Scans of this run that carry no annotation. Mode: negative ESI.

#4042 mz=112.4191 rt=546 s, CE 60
high (>25%):
68.9958

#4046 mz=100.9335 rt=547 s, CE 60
mid (5-25%):
83.9309
high (>25%):
100.9337

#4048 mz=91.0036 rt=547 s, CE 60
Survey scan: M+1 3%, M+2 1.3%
high (>25%):
62.1510, 68.8164, 74.9152, 77.4302, 81.0929, 88.3311

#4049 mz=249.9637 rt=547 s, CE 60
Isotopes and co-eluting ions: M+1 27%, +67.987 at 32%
mid (5-25%):
58.9913, 78.9590, 154.9741, 155.9772
high (>25%):
60.9872, 68.9958, 69.9991, 112.9856, 113.9889

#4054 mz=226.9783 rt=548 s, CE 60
mid (5-25%):
86.9939, 158.9790, 164.9268, 180.9223
high (>25%):
68.9958, 78.9591, 102.9887, 112.9856, 130.9836, 136.9323

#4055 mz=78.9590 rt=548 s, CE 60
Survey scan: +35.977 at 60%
low (<5%):
62.9641
high (>25%):
78.9591

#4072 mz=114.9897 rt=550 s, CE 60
low (<5%):
99.9259
high (>25%):
68.9958, 97.9314

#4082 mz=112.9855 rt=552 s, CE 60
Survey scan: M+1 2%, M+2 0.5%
high (>25%):
68.9958

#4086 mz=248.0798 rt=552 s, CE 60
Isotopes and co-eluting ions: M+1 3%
mid (5-25%):
60.9871, 108.0217, 171.9839, 176.9939
high (>25%):
68.9958, 79.9574, 112.9857, 154.9738, 184.0018, 248.0802

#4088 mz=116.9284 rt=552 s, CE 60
high (>25%):
99.9259, 116.9286

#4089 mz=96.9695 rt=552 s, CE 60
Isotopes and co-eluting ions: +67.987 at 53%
mid (5-25%):
96.9696
high (>25%):
78.9591

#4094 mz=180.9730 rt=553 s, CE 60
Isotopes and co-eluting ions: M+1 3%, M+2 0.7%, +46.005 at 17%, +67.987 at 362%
mid (5-25%):
86.9864
high (>25%):
68.9958, 112.9857

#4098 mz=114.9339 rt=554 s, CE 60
low (<5%):
99.9258
high (>25%):
68.9958, 97.9314, 114.9341

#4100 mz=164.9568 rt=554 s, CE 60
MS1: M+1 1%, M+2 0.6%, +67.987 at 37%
high (>25%):
78.9591, 96.9697

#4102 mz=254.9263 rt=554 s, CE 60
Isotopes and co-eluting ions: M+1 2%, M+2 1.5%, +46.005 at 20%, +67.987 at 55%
low (<5%):
184.0016
high (>25%):
78.9591, 186.9393

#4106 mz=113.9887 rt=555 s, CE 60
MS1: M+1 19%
low (<5%):
113.9890
high (>25%):
68.9958, 69.9991

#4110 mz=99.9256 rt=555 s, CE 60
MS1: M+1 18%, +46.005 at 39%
low (<5%):
50.9785, 55.1508, 60.3333, 75.9924, 91.4584, 91.4631
high (>25%):
99.9259

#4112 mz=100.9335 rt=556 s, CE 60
mid (5-25%):
83.9309
high (>25%):
100.9337

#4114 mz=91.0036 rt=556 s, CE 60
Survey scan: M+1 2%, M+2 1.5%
high (>25%):
50.1704, 59.2785, 69.5562, 76.7440, 79.2310

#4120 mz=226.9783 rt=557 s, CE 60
mid (5-25%):
86.9939, 158.9788, 164.9270, 180.9224
high (>25%):
68.9958, 78.9591, 102.9888, 112.9857, 130.9837, 136.9322

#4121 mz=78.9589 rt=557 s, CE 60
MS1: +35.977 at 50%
low (<5%):
62.9641
high (>25%):
78.9592

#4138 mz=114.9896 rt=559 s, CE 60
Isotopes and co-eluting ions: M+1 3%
mid (5-25%):
99.9260
high (>25%):
68.9958, 97.9314

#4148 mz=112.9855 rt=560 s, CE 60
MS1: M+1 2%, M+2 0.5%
high (>25%):
68.9958

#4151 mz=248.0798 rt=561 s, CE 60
mid (5-25%):
60.9872, 78.9590, 171.9844, 176.9939
high (>25%):
68.9958, 79.9574, 112.9858, 154.9739, 184.0019, 248.0806

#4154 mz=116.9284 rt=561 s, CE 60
high (>25%):
99.9259, 116.9286

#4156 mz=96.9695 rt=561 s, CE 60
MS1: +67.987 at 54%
mid (5-25%):
96.9697
high (>25%):
78.9591

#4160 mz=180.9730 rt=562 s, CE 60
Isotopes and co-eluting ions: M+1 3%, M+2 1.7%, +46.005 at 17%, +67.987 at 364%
mid (5-25%):
86.9865
high (>25%):
68.9958, 112.9857

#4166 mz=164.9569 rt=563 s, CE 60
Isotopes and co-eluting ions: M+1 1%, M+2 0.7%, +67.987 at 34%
high (>25%):
78.9591, 96.9697

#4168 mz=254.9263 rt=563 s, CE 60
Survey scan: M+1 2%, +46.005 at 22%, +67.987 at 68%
high (>25%):
78.9591, 186.9393

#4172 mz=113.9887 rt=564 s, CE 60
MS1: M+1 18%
mid (5-25%):
113.9890
high (>25%):
68.9958, 69.9992

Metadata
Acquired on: Thermo Q Exactive Orbitrap
Method: negative mode
Run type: standard
Material: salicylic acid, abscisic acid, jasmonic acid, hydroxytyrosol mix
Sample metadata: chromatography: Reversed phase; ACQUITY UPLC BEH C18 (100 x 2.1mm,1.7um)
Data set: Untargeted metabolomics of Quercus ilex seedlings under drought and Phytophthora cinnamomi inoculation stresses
